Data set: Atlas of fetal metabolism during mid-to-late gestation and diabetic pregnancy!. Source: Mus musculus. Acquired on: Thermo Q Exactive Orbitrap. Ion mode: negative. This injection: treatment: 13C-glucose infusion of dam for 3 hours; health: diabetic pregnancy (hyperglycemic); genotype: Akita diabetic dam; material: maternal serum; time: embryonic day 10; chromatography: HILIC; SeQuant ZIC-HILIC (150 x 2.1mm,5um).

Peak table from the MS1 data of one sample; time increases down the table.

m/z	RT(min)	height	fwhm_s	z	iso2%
304.8996	16.17	2.1e4	18	-	-
398.8698	16.17	2.0e4	14	-	-
356.8833	16.23	1.4e5	14	-	-
303.9010	16.23	1.3e5	27	-	-
409.8651	16.23	1.3e5	17	-	-
336.8870	16.23	1.2e5	14	-	-
389.8685	16.23	1.2e5	14	-	-
515.8283	16.23	1.1e5	17	-	-
462.8470	16.23	1.0e5	17	-	-
442.8503	16.23	1.0e5	17	-	-
505.8317	16.23	5.4e4	13	-	-
291.8940	16.23	4.4e4	17	-	-
397.8571	16.23	3.9e4	14	-	-
456.8322	16.23	3.5e4	14	-	-
436.8427	16.23	3.3e4	20	-	-
311.8896	16.23	3.3e4	24	-	-
432.8570	16.23	2.5e4	14	-	-
568.8107	16.29	7.7e4	13	-	-
548.8141	16.29	7.5e4	10	-	-
399.8691	16.29	4.7e4	20	-	-
101.9792	16.29	2.6e4	14	-	-
186.1121	16.29	2.2e4	336	-	-
158.1253	16.29	1.8e4	394	-	-
182.9352	16.35	1.0e5	99	-	-
666.7783	16.35	4.9e4	14	-	-
558.8139	16.35	3.9e4	13	-	-
141.0186	16.35	2.2e4	17	-	-
82.9726	16.40	1.6e5	14	-	-
789.4001	16.40	1.5e5	23	-	-
134.9838	16.40	1.4e5	50	-	-
754.0786	16.40	1.1e5	30	-	-
767.4102	16.40	1.0e5	14	-	-
873.3748	16.40	9.4e4	20	-	-
100.9799	16.46	1.9e5	17	-	-
100.9717	16.51	3.0e5	49	-	-
791.7355	16.51	1.7e5	30	-	-
321.9133	16.51	1.1e5	19	-	-
306.9203	16.51	7.8e4	20	-	-
100.9570	16.57	4.8e5	23	-	-
654.7845	16.57	3.8e5	20	-	-
